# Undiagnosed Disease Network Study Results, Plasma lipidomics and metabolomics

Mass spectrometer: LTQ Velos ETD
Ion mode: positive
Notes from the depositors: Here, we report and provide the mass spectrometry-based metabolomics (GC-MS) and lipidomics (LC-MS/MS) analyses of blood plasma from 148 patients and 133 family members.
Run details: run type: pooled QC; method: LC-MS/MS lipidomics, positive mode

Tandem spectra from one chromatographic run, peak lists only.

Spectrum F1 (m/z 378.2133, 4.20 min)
# vs >70%
97.123,99.074,113.075,115.061,123.047,248.207,360.245
# s 30-70%
85.010,101.121,111.129,141.099,157.158,361.278
# m 10-30%
125.091,131.105,138.897,142.151,155.083,158.995,181.219,315.280,343.119

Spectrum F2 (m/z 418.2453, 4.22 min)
# vs >70%
245.094
# m 10-30%
123.080,189.033,301.159
# w <10%
91.045,113.059,122.995,139.074,140.970,147.185,149.024,205.031,246.896,304.369,401.305,411.702

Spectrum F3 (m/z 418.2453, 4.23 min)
# vs >70%
401.282
# s 30-70%
245.216,301.150,402.185
# m 10-30%
275.213,359.316,361.250,363.360,373.256,383.300,384.211
# w <10%
99.139,137.169,261.175,293.301,305.259,317.195,319.198,331.324,342.338,377.362,400.409

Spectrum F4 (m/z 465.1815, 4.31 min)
# vs >70%
409.154,433.191
# s 30-70%
387.210
# w <10%
331.191,377.143,408.191,447.311

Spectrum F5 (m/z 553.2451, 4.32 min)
# vs >70%
495.191
# s 30-70%
123.042,439.129
# m 10-30%
99.044,137.058,181.085,193.084,195.042,195.100,209.079,235.131,237.110,249.108,251.125,267.122,309.135,309.166,369.177,423.195
# w <10%
123.080,179.107,365.171

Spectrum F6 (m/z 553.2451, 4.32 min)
# vs >70%
495.196
# m 10-30%
535.277
# w <10%
195.085,251.135,267.150,279.145,307.221,309.130,323.227,325.280,365.269,367.242,381.227,423.206,455.052,465.227,480.987,493.289,494.583,507.406,517.389,534.380

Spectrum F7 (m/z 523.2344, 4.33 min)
# vs >70%
465.294,505.355
# s 30-70%
463.235,504.679
# m 10-30%
279.207,295.124,337.243,351.217,391.290,393.250,409.259,435.230,447.470,449.339
# w <10%
293.156,307.289,323.182,335.256,365.301,421.277,487.226,506.273

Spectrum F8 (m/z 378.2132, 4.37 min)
# vs >70%
99.041,360.273,361.255
# s 30-70%
97.087,111.125,113.122,115.097,123.118,141.080,157.157,248.128
# m 10-30%
109.084,142.146,159.172,171.107,204.144,315.099,318.190,327.241,342.329,343.280,359.335

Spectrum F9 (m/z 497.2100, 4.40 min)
# vs >70%
419.194,440.157
# s 30-70%
401.224,465.152
# m 10-30%
197.057,439.148,441.135,447.158,479.170
# w <10%
195.088,301.130,370.221,371.225,409.181,419.828

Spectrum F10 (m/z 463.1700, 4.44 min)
# vs >70%
407.103
# m 10-30%
275.009,351.040,463.165

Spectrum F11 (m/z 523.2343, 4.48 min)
# vs >70%
465.115
# m 10-30%
393.358,447.324,463.234,504.493,505.378
# w <10%
305.285,307.178,309.353,321.200,323.179,335.209,337.168,351.212,367.227,377.443,403.107,409.271,433.187,461.488,487.430,506.336

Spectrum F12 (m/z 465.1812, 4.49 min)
# vs >70%
433.141
# s 30-70%
387.168,409.101
# w <10%
331.116,377.130,408.138,433.795

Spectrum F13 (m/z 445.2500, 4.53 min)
# vs >70%
427.282,428.393
# s 30-70%
429.146
# m 10-30%
255.227,357.244,385.184,399.249,409.278,410.125,426.395,436.865
# w <10%
168.802,239.005,267.230,269.124,283.087,312.849,314.123,325.263,367.280,368.140,381.266

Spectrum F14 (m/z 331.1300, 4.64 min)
# vs >70%
275.108
# s 30-70%
175.019,231.073
# m 10-30%
313.194
# w <10%
83.095,180.997,227.076,253.108,255.121,271.138,285.172,301.210,314.237

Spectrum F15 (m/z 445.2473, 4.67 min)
# vs >70%
427.310,428.293
# s 30-70%
429.122
# m 10-30%
125.008,227.217,273.188,313.216,315.240,325.308,385.239,387.346,400.379,409.322,436.794
# w <10%
311.387,314.013,343.273,367.235,369.375,383.434,389.372,410.214

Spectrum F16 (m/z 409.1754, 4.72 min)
# vs >70%
391.283
# m 10-30%
321.284,349.198,351.036,363.320,373.160,390.303
# w <10%
123.053,177.213,179.177,195.182,209.104,223.063,237.096,251.139,279.219,293.202,295.130,307.175,309.234,347.321,392.341

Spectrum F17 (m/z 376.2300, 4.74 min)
# vs >70%
359.136
# s 30-70%
99.000,157.012,341.144
# m 10-30%
97.055,113.059,358.324
# w <10%
95.089,101.122,111.046,115.070,123.037,141.032,169.132,171.073,299.146,301.209,315.997,319.044,320.071,357.259,376.230

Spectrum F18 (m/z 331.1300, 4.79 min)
# vs >70%
275.082,313.190
# s 30-70%
175.047,231.152,253.074,314.187
# m 10-30%
83.067,181.043,203.235,227.005,255.111,271.158,273.238,285.179
# w <10%
177.121,215.140,243.138,267.276,289.224,295.162,303.320,312.207

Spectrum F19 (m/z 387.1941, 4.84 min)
# vs >70%
331.132
# m 10-30%
175.016,387.197
# w <10%
183.063,231.079,255.121,275.069

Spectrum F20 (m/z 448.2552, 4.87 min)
# vs >70%
431.226
# s 30-70%
318.197,353.240,355.701,391.203,392.170,413.246,430.306
# m 10-30%
97.078,99.057,109.133,113.043,115.120,123.080,157.038,169.094,354.205,371.302,403.232,429.382
# w <10%
111.146,204.223

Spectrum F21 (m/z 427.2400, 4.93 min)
# vs >70%
315.223,409.282
# s 30-70%
185.089,297.191,367.059
# m 10-30%
123.048,183.072,203.102,239.212,269.157,295.142,333.932,339.190,353.170,369.171,381.238,391.375,395.179,408.475,410.270
# w <10%
181.095,195.125

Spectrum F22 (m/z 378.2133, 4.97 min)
# vs >70%
360.252,361.259
# s 30-70%
97.114,99.024,111.146,115.053,123.103,157.107,248.137,343.242
# m 10-30%
101.081,109.002,113.087,121.057,136.990,139.139,141.145,155.138,231.090,271.217,318.269,359.231

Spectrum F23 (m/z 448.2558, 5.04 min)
# vs >70%
431.237
# s 30-70%
318.210,413.241,430.350
# m 10-30%
97.085,99.051,109.052,111.039,113.001,115.116,123.063,141.111,157.004,169.052,187.143,371.241,381.286,385.172,403.221,412.272,429.265
# w <10%
393.184

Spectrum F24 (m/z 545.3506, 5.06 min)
# vs >70%
488.250,527.308,528.315
# s 30-70%
478.311,510.298
# m 10-30%
255.163,355.285,357.225,415.250,455.421,457.177,468.433,469.350,472.449,485.329,486.515,487.362,489.246,500.599,501.290,509.321,526.351

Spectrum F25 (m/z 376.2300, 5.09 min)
# vs >70%
359.150
# s 30-70%
99.047,157.033,341.162
# m 10-30%
97.048,320.118,358.264
# w <10%
101.141,109.133,111.132,113.074,115.141,123.080,125.074,141.112,169.073,171.156,271.188,299.211,316.201,319.238,357.359

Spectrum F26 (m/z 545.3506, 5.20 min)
# vs >70%
478.331,527.238,536.167,545.343
# s 30-70%
528.227,536.953
# m 10-30%
227.153,269.151,321.944,323.189,327.059,415.246,445.069,457.352,471.361,485.254,487.419,488.352,489.251,499.085,509.532,510.294

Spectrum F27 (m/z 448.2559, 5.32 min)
# vs >70%
431.226
# s 30-70%
318.188,413.288,429.379
# m 10-30%
97.115,99.057,109.070,113.111,115.030,123.048,125.084,141.067,157.052,169.104,187.165,204.048,355.692,371.192,381.291,403.371,411.361,412.383

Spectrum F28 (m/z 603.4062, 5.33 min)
# vs >70%
545.362
# m 10-30%
361.363,536.927,585.305
# w <10%
269.237,287.250,317.006,473.335

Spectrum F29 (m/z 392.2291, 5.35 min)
# vs >70%
374.299,375.224
# s 30-70%
357.157
# m 10-30%
99.053,111.066,113.009,115.078,123.054,127.098,149.073,157.088,280.236,329.204,332.280,373.242
# w <10%
101.054,109.080,125.045,141.060,262.154,356.063,384.076

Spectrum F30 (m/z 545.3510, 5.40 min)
# vs >70%
478.348
# s 30-70%
527.340,536.244
# m 10-30%
457.389,479.155,487.384,510.387,528.374
# w <10%
184.192,253.201,281.249,355.292,357.276,366.137,369.233,415.299,438.796,462.696,485.234,501.341,509.483,537.029
